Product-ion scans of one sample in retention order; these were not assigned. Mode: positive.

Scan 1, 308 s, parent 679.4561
87.041; 9 | 89.062; 15 | 95.049; 12 | 133.092; 12 | 137.091; 7 | 187.136; 8 | 199.135; 12 | 215.124; 9 | 227.122; 10 | 245.138; 7 | 279.237; 6 | 293.127; 7 | 313.181; 8 | 321.234; 7 | 335.226; 13 | 337.241; 7 | 496.318; 8 | 524.922; 6 | 561.337; 7 | 597.328; 7 | 613.361; 9 | 676.357; 26 | 676.866; 11 | 677.331; 23 | 677.379; 21 | 677.437; 20 | 677.883; 23 | 679.463; 100.

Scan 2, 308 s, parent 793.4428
125.086; 4 | 133.081; 4 | 177.113; 4 | 187.123; 4 | 201.111; 3 | 215.127; 3 | 227.125; 3 | 259.146; 3 | 263.078; 4 | 321.237; 5 | 421.272; 3 | 499.270; 3 | 571.263; 3 | 695.379; 3 | 789.149; 4 | 789.446; 6 | 789.471; 10 | 789.901; 5 | 789.949; 5 | 790.375; 5 | 790.456; 8 | 790.516; 4 | 790.947; 8 | 791.333; 4 | 791.385; 5 | 791.449; 14 | 791.780; 3 | 793.437; 100.

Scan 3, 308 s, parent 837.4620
111.080; 7 | 158.003; 5 | 207.069; 5 | 215.127; 6 | 258.154; 5 | 321.241; 5 | 383.237; 7 | 390.153; 5 | 394.111; 6 | 406.921; 5 | 427.228; 5 | 446.249; 6 | 471.314; 6 | 525.286; 6 | 527.342; 6 | 538.324; 5 | 626.327; 7 | 712.387; 5 | 739.400; 7 | 762.343; 6 | 825.408; 5 | 829.999; 5 | 833.490; 9 | 834.467; 16 | 835.432; 10 | 835.479; 21 | 835.520; 16 | 837.465; 100.

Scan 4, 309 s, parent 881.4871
89.060; 7 | 133.058; 4 | 133.085; 10 | 163.129; 4 | 237.077; 5 | 267.091; 5 | 277.206; 4 | 279.192; 4 | 331.151; 5 | 361.183; 5 | 391.666; 5 | 489.222; 5 | 513.322; 5 | 525.291; 5 | 556.845; 7 | 587.861; 5 | 658.802; 4 | 738.376; 5 | 777.299; 6 | 788.138; 5 | 847.105; 5 | 872.933; 5 | 877.492; 11 | 877.977; 5 | 878.530; 8 | 879.466; 8 | 879.507; 15 | 881.484; 100.

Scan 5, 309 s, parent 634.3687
89.058; 19 | 133.087; 15 | 169.120; 11 | 171.105; 15 | 199.131; 33 | 215.128; 17 | 221.151; 10 | 245.141; 14 | 246.117; 10 | 277.105; 14 | 279.231; 11 | 293.211; 10 | 321.260; 13 | 324.264; 12 | 337.220; 10 | 351.204; 10 | 371.237; 13 | 555.334; 10 | 573.274; 13 | 582.296; 12 | 597.406; 11 | 615.368; 11 | 631.326; 82 | 631.440; 14 | 631.861; 12 | 632.334; 76 | 632.860; 50 | 634.368; 100.

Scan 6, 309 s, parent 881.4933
87.043; 4 | 89.058; 5 | 133.087; 8 | 223.175; 5 | 303.183; 7 | 371.150; 4 | 423.264; 4 | 474.269; 4 | 485.333; 4 | 497.822; 4 | 516.297; 6 | 551.313; 5 | 565.314; 4 | 656.862; 4 | 716.647; 4 | 828.497; 4 | 839.390; 4 | 860.486; 4 | 861.477; 5 | 875.446; 5 | 877.487; 9 | 877.969; 6 | 878.466; 10 | 878.523; 7 | 878.995; 4 | 879.453; 5 | 879.526; 6 | 881.486; 100.

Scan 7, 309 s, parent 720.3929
121.103; 26 | 131.086; 17 | 154.139; 20 | 175.090; 22 | 181.165; 24 | 183.068; 17 | 185.118; 20 | 201.114; 21 | 209.116; 19 | 215.126; 77 | 253.190; 23 | 277.217; 18 | 295.105; 17 | 297.122; 16 | 303.177; 17 | 317.707; 17 | 348.110; 17 | 416.245; 17 | 468.823; 21 | 499.304; 18 | 517.261; 16 | 698.862; 16 | 709.385; 20 | 716.887; 31 | 717.406; 100 | 717.903; 32 | 718.403; 66 | 718.493; 29.

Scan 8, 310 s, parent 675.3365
133.084; 15 | 199.135; 34 | 215.129; 80 | 233.103; 16 | 259.153; 17 | 261.220; 14 | 263.169; 17 | 332.217; 13 | 338.241; 13 | 349.134; 14 | 483.302; 14 | 489.243; 16 | 501.291; 20 | 503.292; 15 | 520.326; 17 | 577.381; 14 | 611.401; 14 | 625.363; 16 | 657.351; 15 | 659.405; 20 | 663.373; 16 | 671.363; 16 | 672.370; 36 | 672.409; 21 | 672.917; 17 | 673.348; 39 | 673.385; 37 | 675.339; 100.

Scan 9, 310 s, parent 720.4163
89.057; 45 | 133.084; 31 | 184.070; 21 | 199.134; 25 | 215.131; 96 | 239.162; 27 | 259.167; 26 | 273.101; 23 | 296.706; 27 | 309.149; 22 | 335.220; 30 | 391.230; 30 | 405.173; 21 | 407.239; 43 | 425.262; 22 | 655.359; 31 | 661.349; 54 | 680.908; 25 | 702.397; 22 | 712.885; 29 | 716.924; 26 | 717.336; 22 | 717.375; 30 | 717.418; 100 | 717.878; 28 | 717.917; 40 | 718.417; 76 | 718.910; 23.

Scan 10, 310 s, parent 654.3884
89.060; 41 | 145.017; 31 | 163.109; 29 | 171.110; 29 | 177.110; 56 | 179.144; 31 | 187.133; 29 | 199.133; 84 | 215.128; 100 | 216.129; 35 | 219.138; 32 | 226.159; 30 | 251.163; 34 | 253.151; 34 | 335.217; 55 | 339.198; 28 | 349.187; 30 | 373.723; 27 | 584.310; 28 | 634.875; 31 | 637.385; 30 | 642.350; 41 | 650.860; 46 | 651.325; 93 | 651.365; 91 | 651.861; 86 | 652.340; 45 | 652.821; 39.

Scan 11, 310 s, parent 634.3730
89.061; 8 | 101.060; 5 | 107.072; 10 | 133.089; 10 | 199.140; 6 | 215.125; 10 | 243.156; 7 | 249.115; 5 | 306.187; 5 | 335.187; 7 | 339.250; 5 | 347.193; 6 | 362.176; 5 | 529.304; 6 | 542.303; 6 | 561.133; 5 | 573.301; 6 | 581.325; 9 | 605.357; 5 | 615.389; 8 | 630.853; 7 | 631.306; 35 | 631.365; 18 | 631.847; 7 | 632.359; 34 | 632.440; 6 | 632.846; 12 | 634.373; 100.

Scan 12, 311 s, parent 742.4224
97.103; 32 | 119.039; 26 | 133.084; 41 | 133.103; 28 | 151.079; 43 | 177.111; 28 | 199.130; 56 | 215.129; 94 | 216.126; 39 | 229.141; 31 | 239.161; 43 | 269.147; 27 | 277.102; 32 | 321.246; 34 | 328.699; 28 | 356.267; 26 | 597.320; 27 | 655.354; 29 | 696.878; 27 | 707.409; 32 | 725.967; 35 | 739.308; 30 | 739.385; 100 | 739.443; 72 | 739.923; 52 | 740.000; 42 | 740.420; 92 | 740.504; 28.

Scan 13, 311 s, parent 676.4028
87.045; 19 | 184.073; 15 | 199.133; 41 | 212.130; 13 | 216.126; 16 | 233.070; 15 | 240.159; 15 | 258.122; 13 | 271.097; 14 | 318.786; 13 | 335.219; 38 | 365.199; 18 | 389.204; 15 | 435.237; 14 | 471.262; 16 | 517.274; 13 | 535.278; 14 | 609.883; 14 | 625.847; 13 | 637.408; 16 | 656.378; 13 | 656.870; 15 | 658.377; 18 | 673.377; 50 | 673.881; 15 | 674.366; 19 | 674.404; 21 | 676.395; 100.

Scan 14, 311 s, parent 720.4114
173.113; 12 | 184.076; 33 | 209.118; 16 | 215.129; 61 | 216.145; 13 | 239.167; 14 | 259.159; 16 | 333.143; 12 | 335.224; 19 | 337.236; 16 | 391.232; 14 | 409.223; 13 | 497.290; 16 | 576.326; 15 | 591.329; 13 | 649.862; 14 | 685.331; 15 | 703.457; 15 | 704.432; 15 | 715.714; 14 | 716.908; 16 | 717.386; 37 | 717.436; 48 | 717.922; 23 | 718.362; 28 | 718.397; 31 | 718.910; 13 | 720.402; 100.

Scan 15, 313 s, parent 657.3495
115.072; 23 | 133.087; 22 | 177.116; 49 | 189.091; 35 | 189.114; 30 | 199.133; 51 | 207.099; 23 | 215.125; 37 | 225.116; 37 | 253.144; 29 | 277.213; 33 | 339.255; 28 | 341.265; 25 | 371.219; 22 | 397.226; 35 | 451.225; 23 | 452.247; 28 | 454.246; 28 | 469.243; 100 | 536.339; 24 | 621.318; 26 | 653.872; 25 | 654.371; 95 | 654.884; 63 | 654.916; 67 | 655.259; 23 | 655.293; 27 | 655.369; 90.

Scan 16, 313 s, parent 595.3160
83.092; 11 | 89.064; 13 | 95.085; 10 | 133.087; 18 | 137.057; 16 | 151.067; 10 | 199.130; 31 | 215.128; 12 | 221.133; 10 | 253.140; 16 | 267.160; 16 | 291.159; 17 | 321.165; 16 | 321.243; 16 | 323.255; 14 | 385.260; 13 | 386.675; 10 | 427.184; 10 | 437.227; 17 | 495.281; 11 | 568.426; 12 | 585.382; 11 | 592.338; 27 | 592.406; 13 | 592.830; 11 | 593.321; 32 | 593.354; 23 | 595.315; 100.

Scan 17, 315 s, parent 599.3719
90.065; 8 | 133.104; 7 | 166.090; 7 | 185.048; 7 | 215.133; 9 | 217.148; 7 | 265.168; 7 | 283.149; 8 | 289.174; 7 | 323.254; 13 | 339.259; 7 | 362.200; 8 | 375.197; 8 | 429.217; 9 | 435.269; 7 | 435.331; 7 | 444.270; 6 | 495.256; 7 | 548.988; 7 | 554.209; 7 | 565.303; 10 | 591.371; 7 | 596.318; 23 | 596.359; 10 | 596.861; 20 | 597.359; 41 | 597.852; 7 | 599.376; 100.

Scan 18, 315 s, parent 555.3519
113.064; 11 | 125.095; 12 | 133.092; 18 | 144.078; 10 | 153.092; 9 | 189.111; 12 | 199.130; 8 | 207.048; 8 | 215.132; 10 | 251.170; 8 | 255.223; 7 | 271.166; 9 | 285.084; 8 | 286.159; 8 | 339.103; 9 | 353.214; 8 | 432.125; 8 | 446.768; 9 | 454.247; 18 | 464.302; 8 | 469.302; 8 | 490.231; 9 | 509.011; 10 | 524.281; 10 | 549.768; 8 | 552.328; 19 | 553.327; 50 | 555.345; 100.

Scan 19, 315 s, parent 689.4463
89.059; 15 | 93.069; 10 | 97.103; 9 | 133.084; 23 | 199.132; 13 | 201.110; 10 | 207.055; 15 | 267.171; 11 | 321.239; 16 | 347.175; 15 | 349.172; 9 | 355.238; 11 | 361.266; 9 | 377.233; 10 | 498.313; 9 | 502.323; 9 | 525.266; 12 | 589.974; 9 | 625.348; 12 | 667.908; 11 | 685.902; 11 | 686.345; 10 | 686.399; 15 | 686.458; 12 | 686.891; 15 | 687.419; 100 | 687.871; 15 | 689.445; 65.

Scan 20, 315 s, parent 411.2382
131.083; 14 | 133.099; 26 | 137.093; 11 | 161.132; 18 | 171.089; 8 | 201.026; 11 | 211.092; 12 | 213.116; 10 | 222.133; 10 | 223.108; 9 | 230.789; 10 | 238.110; 8 | 246.925; 9 | 267.116; 9 | 291.088; 8 | 314.246; 8 | 321.240; 8 | 328.144; 9 | 367.195; 13 | 369.739; 10 | 372.113; 12 | 374.698; 10 | 379.285; 12 | 388.666; 8 | 409.193; 9 | 409.268; 11 | 409.352; 9 | 411.243; 100.

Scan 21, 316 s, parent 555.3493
125.099; 8 | 162.103; 8 | 163.114; 9 | 175.112; 10 | 188.106; 7 | 199.139; 7 | 215.127; 11 | 227.162; 8 | 245.085; 7 | 247.167; 10 | 259.182; 7 | 277.142; 8 | 279.103; 8 | 303.242; 12 | 317.190; 7 | 325.259; 10 | 329.151; 8 | 339.232; 12 | 354.824; 9 | 371.236; 7 | 376.663; 8 | 416.256; 9 | 499.318; 8 | 517.281; 7 | 552.320; 11 | 552.776; 10 | 553.328; 35 | 555.349; 100.

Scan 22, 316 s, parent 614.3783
89.058; 14 | 133.083; 23 | 133.106; 13 | 135.082; 13 | 155.087; 11 | 203.104; 11 | 227.131; 14 | 287.174; 12 | 337.238; 11 | 387.243; 14 | 411.242; 27 | 412.243; 14 | 415.240; 11 | 442.222; 11 | 454.263; 11 | 505.218; 12 | 508.315; 11 | 519.279; 13 | 547.667; 12 | 551.258; 11 | 552.302; 12 | 595.337; 14 | 597.348; 16 | 600.391; 11 | 611.350; 100 | 611.864; 45 | 612.357; 56 | 614.378; 90.

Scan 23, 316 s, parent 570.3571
110.105; 27 | 133.086; 66 | 163.109; 26 | 165.091; 32 | 171.140; 28 | 245.044; 23 | 250.173; 23 | 251.078; 25 | 259.101; 23 | 263.233; 28 | 292.183; 23 | 299.257; 25 | 307.261; 38 | 321.235; 25 | 325.264; 32 | 337.240; 23 | 343.275; 23 | 366.223; 28 | 372.260; 25 | 430.169; 22 | 449.014; 24 | 477.944; 22 | 549.337; 25 | 567.330; 100 | 567.831; 51 | 568.072; 23 | 568.328; 73 | 568.833; 34.

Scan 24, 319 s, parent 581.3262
97.104; 8 | 132.085; 8 | 133.081; 8 | 151.037; 9 | 187.130; 9 | 189.114; 8 | 199.133; 11 | 210.081; 9 | 247.083; 13 | 293.194; 11 | 295.233; 12 | 302.150; 10 | 325.268; 12 | 339.246; 8 | 340.202; 8 | 409.213; 13 | 427.249; 8 | 439.738; 9 | 503.160; 8 | 506.504; 9 | 508.214; 8 | 542.321; 8 | 555.154; 9 | 557.305; 11 | 557.361; 8 | 578.327; 12 | 579.339; 33 | 581.331; 100.

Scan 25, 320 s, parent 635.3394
133.082; 15 | 161.132; 11 | 164.104; 12 | 177.111; 24 | 187.114; 13 | 199.132; 16 | 212.131; 11 | 281.240; 12 | 289.177; 12 | 303.112; 11 | 304.155; 16 | 307.266; 11 | 321.242; 20 | 325.271; 19 | 335.200; 12 | 337.225; 12 | 339.250; 21 | 349.182; 12 | 475.227; 19 | 618.905; 16 | 622.099; 15 | 625.368; 13 | 625.685; 14 | 632.356; 55 | 632.480; 19 | 632.856; 13 | 633.365; 71 | 635.341; 100.

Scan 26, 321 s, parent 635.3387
89.058; 28 | 101.060; 15 | 133.065; 9 | 133.084; 9 | 185.124; 9 | 199.141; 9 | 249.116; 13 | 275.208; 9 | 293.219; 12 | 321.196; 10 | 325.284; 22 | 337.241; 10 | 339.203; 10 | 445.675; 9 | 472.278; 9 | 479.278; 9 | 537.294; 11 | 548.311; 10 | 616.800; 10 | 626.373; 11 | 631.889; 11 | 632.339; 41 | 632.363; 40 | 632.856; 17 | 632.900; 13 | 633.313; 11 | 633.363; 100 | 635.339; 86.

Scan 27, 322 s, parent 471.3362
117.067; 52 | 126.088; 43 | 137.125; 52 | 149.132; 45 | 162.120; 41 | 175.111; 73 | 240.985; 56 | 247.162; 41 | 257.059; 40 | 277.248; 47 | 285.199; 43 | 309.185; 43 | 323.260; 71 | 326.190; 45 | 349.152; 44 | 353.166; 49 | 391.225; 43 | 393.269; 43 | 405.163; 97 | 412.955; 48 | 413.229; 40 | 428.166; 45 | 437.220; 48 | 451.315; 52 | 453.339; 60 | 462.311; 45 | 469.289; 100 | 469.319; 80.

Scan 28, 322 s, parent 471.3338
121.035; 3 | 124.997; 4 | 134.097; 3 | 143.074; 3 | 146.058; 3 | 151.117; 3 | 183.119; 3 | 198.073; 3 | 227.153; 3 | 249.145; 3 | 251.079; 3 | 261.098; 3 | 266.167; 4 | 311.029; 3 | 335.161; 4 | 384.239; 3 | 405.162; 8 | 406.170; 3 | 423.165; 7 | 426.225; 3 | 428.180; 7 | 435.337; 4 | 446.195; 4 | 453.333; 10 | 455.338; 3 | 469.230; 3 | 469.316; 18 | 471.327; 100.

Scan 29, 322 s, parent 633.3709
89.060; 26 | 121.068; 10 | 133.084; 33 | 143.105; 11 | 174.105; 13 | 199.126; 16 | 215.126; 14 | 273.188; 11 | 307.197; 10 | 319.228; 12 | 337.238; 12 | 349.187; 10 | 350.722; 12 | 387.702; 10 | 425.298; 12 | 476.262; 11 | 481.248; 11 | 497.324; 11 | 606.019; 11 | 607.392; 11 | 619.451; 10 | 627.854; 11 | 630.354; 43 | 630.878; 11 | 631.339; 69 | 631.396; 39 | 631.859; 18 | 633.364; 100.

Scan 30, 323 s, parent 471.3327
97.063; 4 | 107.082; 4 | 129.071; 5 | 130.086; 5 | 147.081; 4 | 189.111; 4 | 207.115; 4 | 213.148; 5 | 254.133; 5 | 284.123; 4 | 285.179; 5 | 286.186; 4 | 329.208; 5 | 341.109; 4 | 351.192; 4 | 405.140; 7 | 428.177; 5 | 437.302; 5 | 446.196; 6 | 452.313; 5 | 453.332; 11 | 454.271; 4 | 467.265; 5 | 468.346; 5 | 469.247; 5 | 469.331; 8 | 469.787; 6 | 471.330; 100.

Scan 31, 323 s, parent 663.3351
92.060; 7 | 101.018; 9 | 177.113; 15 | 187.058; 7 | 235.126; 8 | 237.145; 8 | 241.147; 9 | 249.106; 10 | 253.159; 8 | 270.193; 10 | 287.183; 7 | 293.220; 12 | 306.233; 8 | 313.155; 8 | 407.212; 9 | 475.225; 7 | 567.338; 7 | 631.346; 8 | 639.357; 8 | 646.377; 9 | 647.366; 8 | 651.389; 8 | 659.915; 12 | 660.346; 15 | 660.388; 13 | 660.865; 8 | 661.388; 41 | 663.344; 100.

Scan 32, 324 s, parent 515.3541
109.032; 3 | 133.083; 4 | 135.078; 2 | 153.089; 2 | 177.112; 2 | 209.105; 4 | 233.102; 2 | 233.146; 2 | 277.222; 3 | 290.171; 3 | 295.221; 3 | 318.005; 2 | 337.239; 2 | 341.143; 2 | 341.197; 2 | 348.774; 2 | 389.239; 2 | 391.203; 3 | 405.158; 2 | 457.253; 2 | 486.015; 3 | 495.332; 3 | 507.301; 2 | 512.286; 4 | 512.333; 12 | 513.338; 19 | 513.598; 2 | 515.354; 100.

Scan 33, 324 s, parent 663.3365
171.101; 11 | 177.116; 13 | 215.126; 15 | 236.128; 12 | 277.158; 8 | 289.169; 8 | 323.241; 9 | 323.257; 9 | 333.169; 8 | 339.247; 8 | 341.149; 9 | 349.229; 17 | 356.215; 8 | 374.215; 8 | 409.432; 8 | 424.160; 8 | 429.702; 8 | 457.298; 9 | 475.222; 8 | 524.322; 8 | 539.342; 15 | 576.303; 8 | 615.424; 8 | 659.867; 15 | 660.331; 8 | 660.399; 15 | 661.394; 25 | 663.340; 100.

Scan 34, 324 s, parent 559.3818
95.052; 3 | 133.091; 5 | 169.122; 3 | 171.105; 4 | 177.116; 4 | 177.169; 3 | 188.101; 3 | 193.124; 5 | 240.135; 3 | 245.140; 5 | 254.194; 3 | 263.078; 3 | 289.065; 3 | 338.244; 3 | 351.231; 4 | 372.204; 3 | 390.692; 3 | 440.230; 3 | 500.512; 4 | 539.332; 3 | 543.946; 5 | 556.067; 3 | 556.302; 7 | 556.352; 3 | 557.313; 6 | 557.360; 6 | 557.822; 4 | 559.380; 100.

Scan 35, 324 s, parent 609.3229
87.042; 6 | 127.111; 5 | 171.096; 7 | 171.136; 8 | 189.113; 9 | 199.033; 5 | 201.152; 7 | 215.122; 7 | 281.126; 6 | 284.297; 5 | 293.215; 10 | 335.225; 7 | 337.238; 15 | 421.228; 13 | 422.230; 8 | 437.217; 11 | 460.406; 5 | 498.585; 6 | 514.333; 6 | 525.302; 8 | 575.323; 6 | 591.334; 6 | 591.417; 5 | 606.322; 14 | 606.408; 6 | 607.349; 19 | 607.387; 9 | 609.328; 100.

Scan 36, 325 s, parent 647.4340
89.060; 8 | 133.083; 11 | 141.088; 5 | 155.119; 5 | 199.135; 6 | 215.126; 10 | 241.071; 5 | 295.164; 7 | 307.161; 5 | 333.205; 13 | 335.216; 15 | 337.239; 6 | 339.241; 8 | 359.151; 6 | 359.173; 6 | 399.244; 7 | 457.242; 5 | 494.281; 5 | 536.332; 6 | 590.376; 6 | 621.869; 6 | 627.429; 9 | 644.017; 12 | 644.359; 8 | 645.360; 14 | 645.424; 11 | 645.857; 10 | 647.435; 100.

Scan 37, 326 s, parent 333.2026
97.099; 11 | 111.117; 8 | 125.095; 7 | 130.027; 7 | 148.106; 7 | 157.157; 7 | 158.059; 12 | 162.147; 7 | 165.082; 7 | 174.075; 7 | 199.067; 8 | 199.133; 8 | 203.093; 8 | 209.044; 8 | 224.107; 8 | 241.269; 8 | 245.150; 8 | 271.207; 7 | 274.170; 8 | 278.180; 8 | 281.247; 7 | 289.216; 6 | 293.145; 7 | 293.171; 7 | 322.185; 11 | 331.353; 6 | 333.206; 100.

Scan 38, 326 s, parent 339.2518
118.965; 8 | 145.096; 8 | 147.114; 5 | 161.110; 6 | 173.098; 8 | 174.137; 8 | 179.039; 6 | 212.083; 10 | 216.077; 10 | 217.044; 6 | 243.177; 8 | 261.107; 8 | 279.189; 7 | 287.197; 5 | 291.203; 9 | 292.228; 6 | 296.237; 11 | 299.158; 8 | 321.149; 6 | 321.232; 11 | 331.186; 13 | 337.066; 10 | 337.210; 14 | 337.240; 14 | 339.252; 100.

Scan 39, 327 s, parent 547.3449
89.057; 6 | 107.088; 6 | 123.114; 6 | 134.084; 7 | 215.132; 8 | 251.077; 8 | 273.189; 6 | 275.160; 8 | 277.198; 9 | 286.089; 6 | 301.221; 7 | 323.258; 6 | 334.069; 6 | 353.245; 8 | 360.207; 7 | 387.186; 7 | 392.987; 6 | 447.260; 6 | 481.250; 6 | 491.316; 6 | 529.316; 6 | 544.307; 8 | 544.397; 7 | 544.812; 7 | 545.276; 7 | 545.339; 49 | 545.816; 10 | 547.346; 100.

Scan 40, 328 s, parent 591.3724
79.056; 12 | 89.063; 13 | 110.097; 7 | 141.083; 7 | 156.142; 8 | 215.127; 16 | 228.128; 8 | 285.022; 7 | 305.182; 8 | 321.243; 9 | 323.272; 7 | 333.197; 14 | 335.241; 8 | 337.227; 12 | 338.249; 11 | 341.220; 8 | 341.288; 8 | 368.181; 8 | 401.236; 11 | 410.324; 21 | 428.347; 10 | 537.267; 9 | 545.312; 8 | 557.329; 9 | 588.347; 40 | 588.855; 15 | 589.347; 72 | 591.367; 100.

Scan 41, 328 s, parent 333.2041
97.024; 5 | 107.084; 7 | 139.077; 5 | 153.093; 8 | 164.984; 5 | 167.993; 7 | 172.119; 5 | 228.100; 4 | 242.084; 5 | 245.221; 6 | 253.133; 4 | 268.165; 7 | 294.929; 4 | 311.169; 8 | 313.142; 5 | 316.195; 6 | 317.214; 8 | 321.698; 7 | 324.207; 6 | 325.148; 5 | 331.156; 6 | 331.332; 4 | 333.201; 100.

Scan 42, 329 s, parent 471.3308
79.055; 4 | 84.088; 4 | 95.083; 8 | 121.070; 6 | 137.141; 3 | 149.128; 4 | 151.094; 3 | 165.136; 3 | 179.095; 4 | 187.116; 4 | 192.048; 3 | 231.135; 3 | 258.994; 4 | 275.204; 5 | 276.993; 5 | 297.186; 3 | 309.105; 5 | 322.250; 3 | 324.177; 3 | 387.146; 5 | 405.163; 6 | 415.358; 4 | 424.184; 4 | 453.294; 4 | 453.328; 6 | 468.302; 4 | 469.319; 24 | 471.330; 100.

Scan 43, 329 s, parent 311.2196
84.092; 7 | 95.085; 9 | 97.098; 6 | 99.079; 12 | 107.091; 6 | 109.103; 10 | 111.042; 10 | 117.082; 10 | 123.081; 7 | 125.093; 15 | 143.014; 7 | 164.098; 5 | 165.126; 6 | 171.072; 6 | 175.114; 6 | 209.193; 6 | 211.135; 6 | 211.182; 7 | 223.192; 6 | 247.209; 7 | 255.095; 7 | 273.191; 8 | 275.205; 12 | 276.204; 7 | 292.153; 6 | 293.210; 100 | 294.217; 38 | 309.177; 12.

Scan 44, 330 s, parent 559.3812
177.112; 4 | 188.136; 3 | 205.167; 3 | 214.080; 2 | 214.126; 2 | 215.120; 4 | 217.159; 2 | 241.147; 2 | 245.152; 2 | 251.130; 3 | 261.223; 3 | 263.137; 2 | 277.218; 3 | 292.128; 2 | 301.110; 2 | 305.147; 3 | 331.159; 2 | 331.292; 2 | 345.198; 3 | 415.228; 3 | 521.348; 3 | 543.369; 2 | 552.306; 4 | 556.340; 3 | 556.791; 4 | 557.315; 6 | 557.362; 43 | 559.382; 100.

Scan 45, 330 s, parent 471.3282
95.041; 3 | 107.084; 5 | 137.136; 4 | 157.094; 3 | 182.053; 5 | 189.115; 4 | 199.166; 3 | 209.153; 3 | 234.177; 3 | 251.077; 4 | 265.084; 3 | 281.190; 3 | 293.218; 4 | 311.097; 3 | 319.228; 3 | 327.172; 4 | 366.262; 3 | 387.153; 7 | 405.170; 7 | 423.173; 4 | 424.225; 5 | 453.336; 5 | 468.300; 3 | 469.267; 4 | 469.314; 20 | 469.361; 5 | 469.781; 5 | 471.331; 100.

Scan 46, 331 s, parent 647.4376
133.084; 16 | 145.022; 6 | 171.133; 5 | 189.170; 5 | 199.135; 10 | 202.076; 5 | 209.119; 5 | 215.130; 9 | 251.077; 5 | 251.135; 6 | 259.172; 10 | 282.071; 6 | 291.275; 5 | 293.195; 5 | 297.152; 5 | 341.213; 5 | 387.209; 6 | 492.747; 5 | 517.306; 6 | 535.297; 6 | 537.269; 8 | 591.341; 5 | 644.352; 11 | 644.401; 9 | 645.328; 7 | 645.402; 26 | 645.876; 9 | 647.431; 100.

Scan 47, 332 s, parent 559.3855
141.123; 4 | 149.109; 3 | 165.170; 4 | 183.027; 3 | 209.115; 4 | 213.050; 3 | 276.180; 3 | 291.200; 5 | 307.261; 5 | 319.230; 5 | 371.756; 3 | 415.233; 5 | 446.256; 3 | 476.916; 3 | 497.336; 4 | 497.784; 3 | 503.279; 3 | 509.328; 3 | 530.537; 4 | 540.854; 3 | 541.302; 4 | 547.954; 3 | 548.832; 3 | 556.355; 14 | 556.984; 3 | 557.294; 3 | 557.367; 32 | 559.379; 100.

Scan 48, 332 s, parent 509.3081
107.047; 5 | 107.085; 7 | 124.075; 5 | 125.130; 5 | 134.033; 5 | 149.095; 5 | 181.130; 5 | 192.090; 5 | 199.150; 8 | 245.227; 9 | 263.236; 6 | 273.162; 7 | 275.200; 5 | 309.261; 6 | 319.235; 6 | 323.266; 7 | 325.276; 14 | 336.213; 5 | 337.669; 5 | 416.311; 5 | 439.359; 5 | 452.285; 5 | 453.326; 7 | 464.180; 6 | 506.783; 5 | 507.306; 10 | 507.397; 6 | 509.308; 100.

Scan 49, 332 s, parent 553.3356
89.059; 21 | 125.093; 15 | 133.082; 22 | 178.117; 10 | 197.151; 10 | 207.058; 12 | 243.210; 10 | 245.142; 12 | 258.141; 9 | 305.242; 17 | 325.279; 24 | 326.287; 12 | 369.219; 9 | 388.258; 9 | 394.187; 9 | 398.927; 10 | 472.292; 10 | 514.321; 9 | 531.346; 9 | 535.342; 17 | 537.390; 11 | 537.968; 10 | 541.289; 10 | 550.309; 20 | 550.982; 10 | 551.290; 17 | 551.320; 39 | 553.333; 100.

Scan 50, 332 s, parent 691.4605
89.058; 9 | 99.068; 11 | 133.084; 13 | 167.066; 9 | 184.077; 10 | 199.130; 18 | 215.127; 15 | 337.227; 10 | 351.214; 10 | 391.233; 8 | 423.199; 9 | 441.184; 8 | 449.232; 11 | 478.279; 9 | 488.262; 8 | 501.287; 9 | 501.324; 9 | 639.320; 8 | 669.348; 9 | 672.397; 8 | 678.904; 9 | 687.876; 12 | 688.427; 18 | 689.348; 11 | 689.431; 36 | 689.885; 9 | 689.923; 10 | 691.452; 100.

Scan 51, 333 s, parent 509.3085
119.074; 3 | 125.097; 5 | 133.086; 8 | 141.131; 4 | 175.100; 5 | 177.090; 6 | 215.129; 4 | 237.047; 4 | 237.146; 4 | 263.150; 4 | 270.231; 4 | 287.235; 4 | 306.240; 4 | 322.203; 3 | 327.174; 4 | 369.234; 6 | 455.308; 5 | 471.751; 4 | 473.328; 6 | 482.816; 4 | 488.349; 4 | 498.305; 4 | 506.308; 7 | 507.112; 4 | 507.299; 11 | 507.370; 4 | 507.784; 4 | 509.308; 100.
